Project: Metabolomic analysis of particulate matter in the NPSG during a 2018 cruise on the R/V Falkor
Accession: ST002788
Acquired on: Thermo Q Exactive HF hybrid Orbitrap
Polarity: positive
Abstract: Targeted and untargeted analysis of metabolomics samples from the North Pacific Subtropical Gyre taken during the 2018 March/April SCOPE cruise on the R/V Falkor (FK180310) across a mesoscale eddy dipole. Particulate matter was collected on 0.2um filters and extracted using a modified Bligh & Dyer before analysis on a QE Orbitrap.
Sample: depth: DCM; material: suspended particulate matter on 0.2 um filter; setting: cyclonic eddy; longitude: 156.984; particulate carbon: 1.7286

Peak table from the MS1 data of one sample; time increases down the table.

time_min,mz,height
9.33,111.039,2.4e5
9.33,180.105,1.6e5
9.33,212.020,1.5e5
9.33,88.064,1.4e5
9.33,394.048,1.2e5
9.33,526.557,7.3e4
9.33,469.560,5.6e4
9.33,127.098,5.4e4
9.35,723.052,2.3e5
9.35,552.560,2.3e5
9.35,86.072,1.8e5
9.35,82.538,1.7e5
9.35,473.554,1.6e5
9.35,611.055,1.3e5
9.35,599.022,1.3e5
9.35,710.571,1.2e5
9.35,182.971,1.1e5
9.35,758.031,8.2e4
9.35,598.023,8.1e4
9.35,216.021,7.7e4
9.35,368.546,6.9e4
9.35,606.561,6.9e4
9.35,95.048,5.9e4
9.35,71.061,5.0e4
9.35,104.050,4.7e4
9.35,597.024,4.3e4
9.36,117.114,3.6e5
9.36,608.059,3.6e5
9.36,603.066,3.0e5
9.36,153.090,2.4e5
9.36,714.566,1.9e5
9.36,600.020,1.3e5
9.36,525.559,1.0e5
9.36,165.961,8.6e4
9.36,502.051,8.5e4
9.36,817.076,7.3e4
9.36,764.022,6.7e4
9.36,607.559,5.8e4
9.36,737.571,4.8e4
9.36,486.974,4.7e4
9.38,656.070,2.8e5
9.38,337.051,2.7e5
9.38,579.560,1.0e5
9.38,716.562,9.7e4
9.38,578.562,9.5e4
9.38,73.035,8.1e4
9.38,358.510,7.5e4
9.38,608.558,4.6e4
9.40,208.984,7.5e4
9.40,362.555,4.4e4
9.40,171.010,4.2e4
9.41,289.041,2.0e5
9.41,602.017,1.0e5
9.41,527.555,7.4e4
9.41,725.049,7.1e4
9.41,577.564,6.2e4
9.41,199.008,4.9e4
9.43,580.559,7.3e4
9.46,314.544,8.7e4
9.47,124.087,2.1e5
9.47,104.082,1.5e5
9.47,762.025,1.2e5
9.47,121.089,9.5e4
9.49,359.509,9.2e4
9.49,360.507,8.8e4
9.49,76.027,6.6e4
9.49,441.010,6.5e4
9.49,130.980,5.4e4
9.49,825.063,4.4e4
9.49,488.970,4.3e4
9.50,183.984,3.3e5
9.50,213.981,8.7e4
9.52,168.961,3.1e5
9.52,440.012,7.4e4
9.52,200.002,7.0e4
9.52,186.965,5.8e4
9.52,760.528,4.8e4
9.53,181.986,2.9e5
9.53,219.960,2.0e5
9.53,174.988,1.5e5
9.53,217.963,1.4e5
9.53,184.968,1.3e5
9.53,202.004,7.3e4
9.55,172.007,2.3e5
9.55,214.017,1.2e5
9.56,117.055,1.0e5
9.56,361.506,5.2e4
9.56,211.978,5.1e4
9.56,185.987,4.8e4
9.56,278.954,4.6e4
9.58,157.987,8.1e4
9.59,236.987,1.3e5
9.59,60.058,7.0e4
9.61,209.981,2.8e5
9.61,185.981,1.6e5
9.61,221.957,1.1e5
9.61,238.984,7.3e4
9.61,201.011,6.2e4
9.61,325.967,5.9e4
9.61,172.955,4.7e4
9.62,156.978,3.2e5
9.62,176.992,1.0e5
9.62,259.113,1.0e5
9.62,277.906,5.7e4
9.62,269.105,5.5e4
9.62,384.853,4.5e4
9.64,174.995,3.0e5
9.64,170.010,2.8e5
9.64,265.930,1.7e5
9.64,293.923,1.6e5
9.64,383.852,9.2e4
9.64,367.498,9.0e4
9.64,128.983,7.1e4
9.64,234.929,6.7e4
9.64,174.004,6.3e4
9.64,299.909,6.1e4
9.64,188.968,6.0e4
9.64,160.977,5.9e4
9.64,313.883,5.5e4
9.64,315.880,5.0e4
9.64,270.915,4.7e4
9.64,381.855,4.5e4
9.64,248.903,4.2e4
9.64,294.932,4.2e4
9.66,301.906,1.3e5
9.66,95.546,6.4e4
9.66,170.951,5.2e4
9.66,162.076,5.1e4
9.67,170.958,2.2e5
9.67,277.953,1.9e5
9.67,250.907,1.8e5
9.67,275.956,1.6e5
9.67,295.928,1.4e5
9.67,303.902,9.4e4
9.67,305.908,7.7e4
9.67,186.971,6.9e4
9.67,174.011,6.9e4
9.67,368.496,6.2e4
9.67,279.903,5.3e4
9.67,118.123,4.8e4
9.67,266.914,4.6e4
9.69,252.904,1.8e5
9.69,117.955,1.3e5
9.69,254.901,8.0e4
9.69,236.926,7.5e4
9.69,161.033,6.1e4
9.69,133.968,6.0e4
9.70,176.092,3.5e5
9.70,293.931,3.1e5
9.70,263.933,1.2e5
9.70,279.950,1.0e5
9.70,260.988,7.6e4
9.72,236.971,5.7e4
9.73,129.102,3.4e5
9.73,294.885,2.9e5
9.73,157.939,2.7e5
9.73,89.072,2.4e5
9.73,127.087,2.4e5
9.73,202.959,1.9e5
9.73,292.888,1.7e5
9.73,296.882,1.7e5
9.73,131.082,1.2e5
9.73,60.058,1.0e5
9.73,165.114,7.7e4
9.73,129.066,6.6e4
9.73,234.097,5.4e4
9.73,101.978,4.8e4
9.75,185.031,3.0e5
9.75,216.963,1.8e5
9.75,218.960,1.5e5
9.75,232.941,1.4e5
9.75,144.004,1.1e5
9.75,234.938,1.0e5
9.75,219.005,7.9e4
9.75,244.018,7.0e4
9.75,234.974,6.4e4
9.75,273.967,6.0e4
9.75,275.965,5.7e4
9.75,260.953,5.0e4
9.75,117.991,4.7e4
9.76,142.007,3.4e5
9.76,190.108,2.7e5
9.76,202.041,1.6e5
9.76,242.987,1.4e5
9.76,217.008,1.3e5
9.76,256.988,1.2e5
9.76,99.980,1.2e5
9.76,261.984,1.2e5
9.76,286.977,1.1e5
9.76,250.129,9.1e4
9.76,244.984,9.0e4
9.76,202.992,8.5e4
9.76,210.076,7.2e4
9.76,197.097,6.2e4
9.78,200.043,3.5e5
9.78,216.972,2.0e5
9.78,145.001,1.2e5
9.78,214.108,7.1e4
9.78,95.049,7.1e4
9.78,256.001,5.8e4
